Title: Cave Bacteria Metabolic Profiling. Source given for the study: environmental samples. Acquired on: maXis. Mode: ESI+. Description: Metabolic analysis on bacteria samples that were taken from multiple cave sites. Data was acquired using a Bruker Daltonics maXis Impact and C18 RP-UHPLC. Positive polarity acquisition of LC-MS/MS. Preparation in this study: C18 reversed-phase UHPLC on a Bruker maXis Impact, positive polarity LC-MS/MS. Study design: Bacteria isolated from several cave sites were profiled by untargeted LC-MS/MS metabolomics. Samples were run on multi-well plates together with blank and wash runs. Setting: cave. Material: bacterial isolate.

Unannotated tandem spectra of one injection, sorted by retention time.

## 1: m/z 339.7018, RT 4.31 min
mz[110.072]=9
mz[116.071]=27
mz[120.080]=9
mz[127.085]=5
mz[156.083]=5
mz[185.108]=29
mz[186.110]=5
mz[195.092]=13
mz[197.106]=9
mz[212.118]=100
mz[213.123]=19
mz[214.132]=6
mz[223.085]=19
mz[224.087]=7
mz[240.115]=5
mz[280.181]=11
mz[325.201]=19
mz[326.205]=5

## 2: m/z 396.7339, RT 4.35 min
mz[109.076]=50
mz[116.072]=61
mz[120.080]=55
mz[129.101]=80
mz[167.086]=47
mz[171.148]=100
mz[193.125]=48
mz[198.126]=48
mz[213.063]=50
mz[217.133]=60
mz[229.153]=55
mz[235.106]=72
mz[285.120]=51
mz[316.175]=51
mz[334.172]=95
mz[336.186]=66
mz[382.173]=82
mz[395.131]=49

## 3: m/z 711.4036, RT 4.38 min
mz[116.071]=21
mz[199.107]=63
mz[211.143]=25
mz[217.134]=22
mz[227.101]=100
mz[229.118]=24
mz[229.154]=53
mz[245.119]=26
mz[298.176]=47
mz[342.182]=27
mz[344.181]=72
mz[345.183]=26
mz[397.246]=26
mz[455.262]=25
mz[496.310]=24
mz[497.321]=23
mz[583.318]=28
mz[584.322]=24

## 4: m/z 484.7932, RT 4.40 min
mz[120.081]=42
mz[132.101]=19
mz[169.133]=52
mz[171.113]=30
mz[197.128]=39
mz[199.108]=51
mz[229.154]=17
mz[279.170]=26
mz[280.166]=32
mz[296.194]=55
mz[297.199]=18
mz[298.176]=76
mz[342.181]=19
mz[395.262]=24
mz[397.243]=100
mz[398.249]=17
mz[468.316]=21
mz[478.300]=23

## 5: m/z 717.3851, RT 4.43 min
mz[169.134]=42
mz[197.128]=16
mz[217.133]=14
mz[229.154]=21
mz[245.112]=100
mz[246.116]=20
mz[292.126]=22
mz[310.138]=24
mz[342.180]=16
mz[381.211]=34
mz[409.206]=74
mz[410.211]=16
mz[455.263]=23
mz[480.279]=14
mz[508.274]=37
mz[509.275]=14
mz[583.322]=47
mz[584.325]=18

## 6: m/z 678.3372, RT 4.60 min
mz[116.071]=28
mz[129.104]=21
mz[169.139]=10
mz[183.150]=67
mz[184.145]=10
mz[211.145]=47
mz[212.147]=12
mz[227.098]=12
mz[229.158]=17
mz[244.132]=12
mz[258.062]=19
mz[259.064]=14
mz[325.141]=100
mz[326.148]=16
mz[326.208]=25
mz[353.136]=42
mz[450.186]=11
mz[678.329]=10

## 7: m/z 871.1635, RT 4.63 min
mz[197.128]=28
mz[199.109]=32
mz[226.122]=35
mz[227.105]=39
mz[229.119]=29
mz[229.156]=53
mz[326.201]=38
mz[340.168]=31
mz[342.184]=47
mz[344.184]=100
mz[345.183]=26
mz[453.244]=30
mz[454.241]=26
mz[523.249]=27
mz[583.328]=67
mz[584.324]=36
mz[635.351]=26
mz[653.360]=58

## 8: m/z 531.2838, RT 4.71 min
mz[116.070]=16
mz[120.081]=19
mz[129.105]=20
mz[155.083]=17
mz[197.129]=15
mz[229.156]=42
mz[235.109]=23
mz[237.126]=16
mz[239.106]=17
mz[255.111]=17
mz[273.187]=18
mz[283.155]=16
mz[348.191]=24
mz[362.166]=17
mz[376.188]=15
mz[419.208]=20
mz[461.293]=15
mz[531.283]=100

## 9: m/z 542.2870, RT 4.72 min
mz[110.073]=31
mz[116.072]=63
mz[120.057]=29
mz[120.083]=28
mz[136.079]=47
mz[155.084]=45
mz[158.098]=29
mz[183.152]=52
mz[187.111]=30
mz[213.091]=28
mz[217.137]=41
mz[229.159]=100
mz[230.164]=28
mz[233.135]=42
mz[245.104]=30
mz[255.116]=42
mz[337.229]=30
mz[409.209]=28

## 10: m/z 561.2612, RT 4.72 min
mz[112.091]=34
mz[255.116]=45
mz[263.145]=41
mz[264.146]=40
mz[360.199]=39
mz[394.202]=100
mz[395.195]=36
mz[407.711]=34
mz[430.201]=76
mz[441.219]=54
mz[475.724]=59
mz[476.240]=37
mz[476.733]=39
mz[498.734]=37
mz[525.267]=81
mz[525.767]=82
mz[526.267]=37
mz[561.262]=99

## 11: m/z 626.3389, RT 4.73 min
mz[116.073]=14
mz[178.064]=11
mz[183.152]=58
mz[184.157]=9
mz[188.050]=9
mz[211.147]=69
mz[229.158]=14
mz[263.148]=9
mz[273.139]=100
mz[274.141]=26
mz[301.134]=69
mz[302.137]=14
mz[326.210]=24
mz[327.211]=11
mz[360.195]=14
mz[398.188]=25
mz[399.177]=8
mz[623.048]=12

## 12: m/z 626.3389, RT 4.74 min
mz[116.073]=18
mz[178.065]=10
mz[183.153]=58
mz[183.183]=6
mz[184.158]=5
mz[206.059]=13
mz[211.148]=39
mz[212.152]=6
mz[229.159]=11
mz[263.141]=6
mz[273.139]=100
mz[274.142]=24
mz[301.135]=61
mz[302.137]=15
mz[326.213]=20
mz[327.215]=7
mz[398.188]=17
mz[399.191]=6

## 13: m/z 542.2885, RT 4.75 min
mz[86.099]=25
mz[116.074]=39
mz[129.104]=33
mz[136.077]=100
mz[155.084]=66
mz[183.154]=55
mz[187.111]=40
mz[213.090]=50
mz[217.134]=31
mz[229.159]=32
mz[233.140]=24
mz[245.129]=27
mz[261.134]=30
mz[284.166]=41
mz[312.162]=43
mz[337.228]=39
mz[365.217]=29
mz[447.229]=29

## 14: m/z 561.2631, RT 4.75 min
mz[102.058]=18
mz[136.078]=25
mz[183.152]=21
mz[229.160]=27
mz[360.196]=18
mz[391.690]=20
mz[394.200]=64
mz[394.699]=55
mz[430.197]=18
mz[441.223]=84
mz[441.723]=32
mz[442.229]=22
mz[454.711]=25
mz[512.754]=19
mz[525.267]=70
mz[525.766]=46
mz[526.270]=27
mz[561.262]=100

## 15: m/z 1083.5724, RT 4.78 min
mz[116.077]=10
mz[261.129]=8
mz[312.162]=7
mz[337.229]=14
mz[338.232]=7
mz[358.191]=7
mz[360.205]=8
mz[365.168]=9
mz[365.226]=17
mz[586.356]=8
mz[610.369]=8
mz[676.386]=11
mz[719.365]=18
mz[839.444]=19
mz[971.535]=10
mz[1055.577]=14
mz[1065.556]=8
mz[1083.569]=100

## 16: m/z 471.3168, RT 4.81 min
mz[102.094]=100
mz[110.077]=38
mz[136.079]=24
mz[140.116]=24
mz[172.102]=33
mz[207.129]=24
mz[208.078]=28
mz[215.115]=24
mz[229.072]=30
mz[229.165]=41
mz[239.124]=24
mz[302.202]=39
mz[324.139]=26
mz[325.136]=41
mz[326.146]=28
mz[362.139]=28
mz[469.190]=32
mz[471.310]=36

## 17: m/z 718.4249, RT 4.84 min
mz[86.098]=13
mz[186.129]=9
mz[199.115]=10
mz[229.159]=69
mz[230.164]=15
mz[244.131]=12
mz[252.141]=13
mz[321.208]=8
mz[326.213]=100
mz[327.217]=15
mz[328.223]=9
mz[365.223]=44
mz[366.230]=12
mz[393.220]=21
mz[462.294]=8
mz[491.277]=11
mz[492.218]=8
mz[638.376]=8

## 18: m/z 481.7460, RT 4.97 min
mz[83.063]=31
mz[110.074]=41
mz[121.040]=33
mz[172.102]=35
mz[203.068]=34
mz[236.075]=39
mz[244.139]=37
mz[252.089]=32
mz[254.115]=35
mz[267.151]=100
mz[270.115]=40
mz[300.158]=41
mz[312.208]=35
mz[328.094]=68
mz[450.729]=36
mz[457.738]=33
mz[459.734]=29
mz[460.229]=32

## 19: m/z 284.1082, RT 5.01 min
mz[84.082]=3
mz[84.959]=6
mz[110.076]=4
mz[113.110]=4
mz[130.090]=4
mz[138.095]=6
mz[140.052]=10
mz[140.078]=3
mz[167.065]=97
mz[168.069]=24
mz[185.074]=100
mz[186.076]=11
mz[186.107]=4
mz[195.060]=11
mz[213.070]=13
mz[214.071]=5
mz[238.102]=34
mz[239.102]=4

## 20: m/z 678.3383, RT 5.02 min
mz[84.086]=7
mz[183.152]=47
mz[184.160]=8
mz[211.150]=41
mz[212.152]=8
mz[258.056]=22
mz[259.059]=9
mz[315.175]=7
mz[325.136]=100
mz[326.137]=30
mz[326.212]=17
mz[353.130]=43
mz[354.136]=9
mz[361.198]=8
mz[408.070]=7
mz[450.187]=16
mz[450.235]=7
mz[451.186]=10

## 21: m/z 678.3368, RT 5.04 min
mz[116.074]=14
mz[176.103]=12
mz[183.154]=26
mz[211.149]=76
mz[212.151]=18
mz[217.117]=13
mz[229.155]=14
mz[258.054]=20
mz[280.151]=13
mz[308.146]=18
mz[325.135]=100
mz[326.140]=25
mz[326.216]=25
mz[353.133]=47
mz[354.135]=21
mz[373.158]=16
mz[429.700]=12
mz[451.187]=15

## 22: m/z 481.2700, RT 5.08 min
mz[99.086]=9
mz[110.072]=10
mz[143.086]=10
mz[146.064]=10
mz[166.069]=9
mz[236.086]=11
mz[250.184]=11
mz[257.107]=10
mz[306.669]=14
mz[314.211]=12
mz[315.678]=19
mz[316.176]=12
mz[328.175]=11
mz[335.678]=12
mz[367.200]=10
mz[394.710]=9
mz[479.295]=9
mz[481.270]=100

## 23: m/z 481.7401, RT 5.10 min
mz[83.066]=61
mz[98.069]=63
mz[102.056]=62
mz[136.079]=76
mz[172.102]=86
mz[225.096]=87
mz[231.126]=63
mz[280.230]=77
mz[293.157]=100
mz[313.676]=98
mz[315.666]=79
mz[343.108]=71
mz[353.118]=70
mz[363.124]=87
mz[375.185]=70
mz[394.715]=64
mz[448.752]=61
mz[479.259]=89

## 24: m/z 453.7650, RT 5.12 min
mz[110.074]=100
mz[155.092]=19
mz[179.096]=29
mz[193.112]=16
mz[197.107]=17
mz[207.091]=27
mz[221.110]=15
mz[225.101]=28
mz[239.116]=22
mz[240.104]=31
mz[270.247]=19
mz[280.148]=19
mz[280.233]=34
mz[281.232]=21
mz[335.151]=19
mz[353.168]=17
mz[394.190]=19
mz[451.230]=16

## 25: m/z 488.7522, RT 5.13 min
mz[110.074]=40
mz[111.080]=26
mz[224.075]=27
mz[233.083]=33
mz[271.146]=29
mz[306.671]=45
mz[322.173]=32
mz[422.206]=30
mz[442.731]=28
mz[449.225]=27
mz[451.729]=36
mz[457.735]=68
mz[458.231]=32
mz[466.736]=57
mz[471.244]=29
mz[479.751]=33
mz[480.252]=28
mz[488.751]=100

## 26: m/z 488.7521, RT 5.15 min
mz[110.073]=25
mz[138.069]=21
mz[144.067]=18
mz[233.075]=20
mz[267.098]=24
mz[293.223]=25
mz[442.728]=37
mz[448.727]=22
mz[451.731]=20
mz[455.732]=23
mz[457.729]=53
mz[458.234]=21
mz[466.739]=33
mz[467.241]=27
mz[470.745]=25
mz[479.745]=55
mz[480.234]=21
mz[488.750]=100

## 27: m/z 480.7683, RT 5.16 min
mz[105.038]=56
mz[110.074]=100
mz[130.052]=57
mz[130.087]=53
mz[161.094]=52
mz[183.072]=68
mz[197.107]=64
mz[207.093]=48
mz[254.117]=76
mz[266.140]=52
mz[280.230]=56
mz[299.176]=51
mz[311.138]=56
mz[335.160]=59
mz[337.251]=47
mz[356.168]=57
mz[448.201]=89
mz[450.245]=52

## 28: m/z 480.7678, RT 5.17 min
mz[84.047]=44
mz[87.051]=41
mz[102.057]=42
mz[105.035]=62
mz[110.074]=85
mz[116.073]=50
mz[129.105]=56
mz[144.069]=100
mz[172.104]=47
mz[269.125]=41
mz[280.236]=59
mz[281.093]=49
mz[288.223]=42
mz[301.062]=44
mz[309.268]=48
mz[347.137]=42
mz[441.252]=42
mz[451.732]=42

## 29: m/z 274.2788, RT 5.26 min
mz[91.058]=9
mz[106.092]=9
mz[106.984]=9
mz[110.078]=8
mz[132.085]=10
mz[183.092]=9
mz[185.074]=11
mz[211.145]=11
mz[223.103]=9
mz[227.070]=8
mz[230.249]=11
mz[241.147]=9
mz[252.097]=8
mz[252.119]=8
mz[254.258]=12
mz[256.270]=15
mz[259.116]=8
mz[274.280]=100

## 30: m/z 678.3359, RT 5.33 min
mz[116.072]=12
mz[183.153]=66
mz[184.154]=11
mz[211.148]=60
mz[212.151]=10
mz[229.158]=15
mz[240.046]=19
mz[258.056]=29
mz[259.056]=9
mz[325.133]=100
mz[326.139]=14
mz[326.213]=21
mz[327.144]=8
mz[353.128]=45
mz[354.132]=15
mz[450.183]=15
mz[451.181]=13
mz[563.276]=6

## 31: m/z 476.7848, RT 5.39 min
mz[93.047]=28
mz[110.073]=100
mz[122.075]=23
mz[144.069]=44
mz[197.107]=32
mz[207.090]=24
mz[225.101]=48
mz[255.103]=36
mz[266.132]=31
mz[271.150]=38
mz[272.130]=24
mz[294.247]=47
mz[295.248]=29
mz[323.275]=28
mz[325.169]=36
mz[351.269]=26
mz[353.165]=45
mz[370.190]=32

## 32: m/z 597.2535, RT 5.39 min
mz[85.107]=3
mz[98.988]=10
mz[123.117]=4
mz[137.003]=4
mz[155.014]=26
mz[173.024]=7
mz[211.045]=3
mz[215.208]=4
mz[229.050]=6
mz[234.984]=9
mz[247.060]=6
mz[271.231]=100
mz[272.234]=23
mz[273.235]=4
mz[291.008]=6
mz[309.018]=3
mz[407.225]=7

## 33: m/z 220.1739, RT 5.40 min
mz[54.909]=6
mz[77.041]=16
mz[84.089]=7
mz[103.057]=33
mz[104.059]=11
mz[105.072]=100
mz[106.075]=28
mz[113.966]=6
mz[116.008]=7
mz[118.066]=7
mz[120.084]=12
mz[137.062]=6
mz[149.029]=12
mz[154.009]=7
mz[163.078]=6
mz[176.021]=6
mz[177.085]=6
mz[217.108]=7

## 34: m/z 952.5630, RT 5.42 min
mz[80.904]=10
mz[84.049]=9
mz[102.058]=9
mz[110.075]=18
mz[161.094]=10
mz[255.103]=12
mz[266.134]=18
mz[272.128]=11
mz[290.149]=10
mz[308.065]=9
mz[426.216]=10
mz[528.371]=9
mz[627.969]=9
mz[655.287]=9
mz[664.411]=14
mz[735.794]=9
mz[760.702]=9
mz[952.559]=100

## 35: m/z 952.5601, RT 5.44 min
mz[65.982]=12
mz[110.074]=28
mz[181.088]=11
mz[219.148]=12
mz[266.130]=14
mz[289.155]=15
mz[426.223]=14
mz[427.226]=11
mz[513.248]=16
mz[590.547]=11
mz[635.032]=13
mz[641.304]=12
mz[664.404]=24
mz[667.532]=12
mz[792.463]=11
mz[793.506]=14
mz[813.786]=11
mz[952.555]=100

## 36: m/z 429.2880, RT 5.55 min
mz[102.091]=7
mz[103.059]=9
mz[104.060]=7
mz[106.075]=7
mz[116.076]=8
mz[129.102]=10
mz[131.088]=8
mz[133.066]=10
mz[148.117]=7
mz[168.079]=7
mz[194.974]=7
mz[198.084]=7
mz[283.042]=7
mz[283.117]=7
mz[316.227]=7
mz[387.245]=11
mz[427.300]=11
mz[429.291]=100

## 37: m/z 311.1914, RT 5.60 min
mz[83.050]=7
mz[95.087]=5
mz[111.046]=10
mz[125.061]=5
mz[149.098]=7
mz[153.057]=22
mz[159.024]=7
mz[163.115]=14
mz[175.078]=6
mz[177.100]=9
mz[181.058]=7
mz[181.126]=10
mz[191.110]=19
mz[192.111]=6
mz[209.121]=100
mz[210.123]=19
mz[237.120]=11
mz[267.089]=5

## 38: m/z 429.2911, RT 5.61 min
mz[87.050]=10
mz[130.090]=10
mz[133.067]=18
mz[140.071]=8
mz[143.051]=8
mz[144.083]=11
mz[145.041]=8
mz[172.102]=12
mz[205.106]=8
mz[235.122]=9
mz[276.106]=7
mz[277.113]=7
mz[347.036]=9
mz[350.064]=7
mz[372.140]=7
mz[387.244]=7
mz[425.700]=8
mz[429.290]=100

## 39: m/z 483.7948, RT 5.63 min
mz[85.049]=9
mz[110.074]=23
mz[144.065]=11
mz[148.049]=10
mz[155.096]=14
mz[161.095]=11
mz[167.087]=11
mz[193.110]=10
mz[225.102]=21
mz[253.111]=12
mz[272.131]=10
mz[298.273]=16
mz[308.269]=16
mz[325.171]=13
mz[335.155]=13
mz[426.225]=18
mz[481.271]=100
mz[482.273]=30

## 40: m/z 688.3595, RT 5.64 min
mz[116.073]=12
mz[183.153]=70
mz[184.156]=20
mz[211.146]=54
mz[212.153]=15
mz[235.117]=11
mz[268.077]=35
mz[321.053]=11
mz[326.212]=16
mz[327.216]=11
mz[335.157]=100
mz[335.216]=16
mz[336.159]=20
mz[363.154]=57
mz[364.159]=14
mz[365.167]=16
mz[471.315]=11
mz[480.221]=10

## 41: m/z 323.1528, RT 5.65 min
mz[85.029]=11
mz[101.966]=13
mz[115.044]=11
mz[126.052]=12
mz[128.066]=13
mz[145.017]=11
mz[155.979]=13
mz[166.968]=11
mz[188.029]=12
mz[219.081]=12
mz[248.139]=11
mz[251.125]=20
mz[252.136]=11
mz[289.113]=13
mz[290.035]=20
mz[320.975]=12
mz[321.208]=12
mz[323.152]=100

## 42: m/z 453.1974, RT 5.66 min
mz[49.971]=15
mz[65.030]=12
mz[110.075]=13
mz[130.068]=13
mz[156.107]=12
mz[193.871]=12
mz[217.040]=13
mz[226.127]=20
mz[305.121]=13
mz[319.126]=13
mz[321.171]=14
mz[352.198]=13
mz[366.190]=13
mz[368.025]=14
mz[370.673]=14
mz[381.243]=17
mz[451.227]=20
mz[453.196]=100

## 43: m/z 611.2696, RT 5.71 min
mz[98.987]=11
mz[111.120]=4
mz[131.088]=3
mz[155.014]=29
mz[173.021]=9
mz[211.039]=9
mz[217.120]=4
mz[229.055]=14
mz[234.979]=8
mz[247.061]=3
mz[255.905]=4
mz[285.247]=100
mz[286.250]=15
mz[291.007]=8
mz[314.184]=3
mz[347.839]=3
mz[369.113]=3
mz[421.238]=5

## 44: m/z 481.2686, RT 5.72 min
mz[97.072]=10
mz[110.074]=11
mz[127.092]=8
mz[129.103]=10
mz[134.116]=7
mz[172.101]=30
mz[192.142]=8
mz[220.168]=8
mz[228.982]=10
mz[239.182]=8
mz[255.076]=7
mz[257.150]=10
mz[300.073]=8
mz[304.156]=8
mz[393.253]=8
mz[433.735]=8
mz[479.115]=8
mz[481.271]=100

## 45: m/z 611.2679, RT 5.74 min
mz[81.072]=6
mz[84.966]=6
mz[98.985]=8
mz[129.103]=6
mz[148.066]=7
mz[155.016]=14
mz[177.194]=6
mz[197.135]=6
mz[211.041]=13
mz[223.929]=6
mz[229.053]=13
mz[229.220]=6
mz[234.985]=8
mz[285.247]=100
mz[286.248]=23
mz[291.003]=7
mz[295.237]=6
mz[361.185]=6

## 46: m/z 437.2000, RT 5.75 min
mz[112.083]=22
mz[122.071]=24
mz[123.048]=23
mz[158.088]=28
mz[172.099]=24
mz[183.148]=33
mz[190.122]=25
mz[203.093]=25
mz[203.174]=22
mz[216.142]=24
mz[229.160]=26
mz[276.170]=25
mz[277.104]=24
mz[309.683]=23
mz[329.174]=27
mz[354.080]=22
mz[406.088]=22
mz[437.196]=100

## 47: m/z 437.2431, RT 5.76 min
mz[94.078]=12
mz[101.066]=15
mz[110.074]=12
mz[129.106]=11
mz[141.995]=11
mz[158.080]=11
mz[162.942]=11
mz[209.122]=12
mz[211.150]=16
mz[223.174]=11
mz[244.174]=13
mz[264.091]=14
mz[267.081]=11
mz[276.172]=15
mz[339.709]=11
mz[352.698]=12
mz[411.054]=12
mz[437.241]=100

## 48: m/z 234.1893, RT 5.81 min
mz[79.058]=7
mz[83.060]=6
mz[84.961]=7
mz[87.059]=7
mz[93.047]=6
mz[101.061]=7
mz[103.057]=19
mz[105.072]=100
mz[106.077]=12
mz[118.925]=7
mz[127.101]=7
mz[147.043]=6
mz[155.032]=7
mz[156.046]=11
mz[162.904]=6
mz[172.962]=7
mz[206.097]=7
mz[219.121]=8

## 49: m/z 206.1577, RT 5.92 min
mz[77.041]=6
mz[79.057]=7
mz[84.961]=6
mz[87.051]=8
mz[102.096]=9
mz[103.060]=22
mz[105.072]=100
mz[106.075]=15
mz[106.094]=6
mz[110.078]=6
mz[118.066]=7
mz[119.088]=5
mz[121.074]=6
mz[122.102]=6
mz[165.075]=6
mz[170.067]=6
mz[174.985]=5
mz[198.036]=6

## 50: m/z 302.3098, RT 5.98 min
mz[81.071]=13
mz[93.070]=11
mz[105.078]=12
mz[106.090]=17
mz[109.071]=14
mz[113.102]=12
mz[135.116]=13
mz[140.995]=13
mz[147.124]=12
mz[153.070]=12
mz[158.195]=12
mz[160.037]=12
mz[183.095]=16
mz[184.096]=17
mz[268.305]=22
mz[269.317]=11
mz[284.299]=20
mz[302.309]=100

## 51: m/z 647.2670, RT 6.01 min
mz[176.998]=13
mz[195.006]=43
mz[251.031]=22
mz[256.964]=27
mz[269.045]=20
mz[274.972]=11
mz[279.119]=12
mz[299.262]=75
mz[300.271]=20
mz[301.268]=11
mz[311.992]=12
mz[349.011]=100
mz[437.201]=14
mz[447.878]=11
mz[493.262]=22
mz[555.206]=12
mz[603.358]=12
mz[647.269]=66

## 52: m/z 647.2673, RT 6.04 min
mz[110.075]=16
mz[166.087]=14
mz[176.993]=29
mz[195.005]=36
mz[256.962]=43
mz[269.043]=26
mz[274.970]=26
mz[299.263]=66
mz[300.265]=18
mz[331.000]=32
mz[349.011]=100
mz[350.020]=24
mz[401.215]=17
mz[423.051]=14
mz[437.196]=22
mz[438.195]=22
mz[493.265]=22
mz[647.267]=64

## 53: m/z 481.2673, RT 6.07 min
mz[139.077]=7
mz[158.078]=10
mz[164.988]=10
mz[173.071]=7
mz[195.005]=14
mz[199.075]=8
mz[210.065]=7
mz[215.952]=7
mz[254.105]=10
mz[255.110]=10
mz[266.178]=8
mz[300.161]=12
mz[312.153]=8
mz[316.187]=8
mz[323.170]=9
mz[394.980]=7
mz[418.224]=8
mz[481.268]=100

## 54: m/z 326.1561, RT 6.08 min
mz[140.053]=11
mz[167.064]=100
mz[168.069]=8
mz[185.075]=82
mz[186.078]=11
mz[194.075]=5
mz[195.059]=21
mz[212.088]=9
mz[213.069]=39
mz[214.073]=9
mz[224.085]=3
mz[262.140]=8
mz[280.149]=52
mz[281.154]=11
mz[305.041]=4
mz[326.154]=4

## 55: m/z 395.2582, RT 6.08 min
mz[84.083]=9
mz[130.065]=9
mz[130.088]=12
mz[147.113]=10
mz[163.968]=9
mz[166.062]=10
mz[185.049]=9
mz[212.095]=12
mz[213.041]=10
mz[219.066]=10
mz[252.169]=10
mz[285.092]=11
mz[294.097]=11
mz[299.085]=9
mz[333.215]=12
mz[338.235]=21
mz[393.214]=78
mz[395.259]=100

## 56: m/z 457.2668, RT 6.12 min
mz[95.087]=8
mz[97.107]=6
mz[98.983]=13
mz[113.087]=5
mz[124.091]=5
mz[126.964]=6
mz[147.129]=6
mz[155.016]=15
mz[180.036]=6
mz[192.183]=5
mz[211.210]=6
mz[229.217]=15
mz[240.092]=9
mz[240.138]=7
mz[285.249]=100
mz[286.250]=26
mz[287.255]=6
mz[340.171]=8

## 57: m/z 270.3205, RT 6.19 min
mz[86.096]=2
mz[88.072]=2
mz[91.058]=2
mz[95.091]=2
mz[101.062]=2
mz[110.074]=3
mz[112.125]=2
mz[117.070]=2
mz[125.094]=2
mz[156.177]=6
mz[158.193]=42
mz[159.118]=2
mz[159.199]=5
mz[186.225]=5
mz[192.094]=2
mz[210.989]=2
mz[228.979]=5
mz[270.320]=100

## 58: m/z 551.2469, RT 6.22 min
mz[95.088]=7
mz[98.990]=12
mz[109.106]=8
mz[137.001]=9
mz[155.013]=26
mz[172.100]=12
mz[211.041]=6
mz[234.982]=22
mz[243.232]=10
mz[291.007]=14
mz[299.263]=100
mz[299.343]=6
mz[300.265]=34
mz[309.014]=7
mz[335.177]=7
mz[337.104]=20
mz[338.114]=9
mz[407.989]=6

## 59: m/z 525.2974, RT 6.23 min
mz[98.062]=10
mz[105.038]=8
mz[118.970]=8
mz[149.056]=8
mz[172.110]=11
mz[234.997]=9
mz[250.084]=10
mz[251.961]=9
mz[258.100]=9
mz[274.199]=8
mz[279.142]=9
mz[295.141]=9
mz[331.156]=10
mz[334.740]=9
mz[337.112]=32
mz[361.079]=9
mz[484.244]=8
mz[525.294]=100

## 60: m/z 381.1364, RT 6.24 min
mz[84.960]=11
mz[120.081]=9
mz[126.099]=7
mz[177.050]=6
mz[179.002]=9
mz[179.146]=6
mz[188.093]=7
mz[198.019]=7
mz[199.145]=6
mz[203.061]=6
mz[219.178]=10
mz[266.165]=8
mz[307.141]=7
mz[311.202]=6
mz[315.188]=6
mz[331.218]=7
mz[345.691]=6
mz[381.136]=100
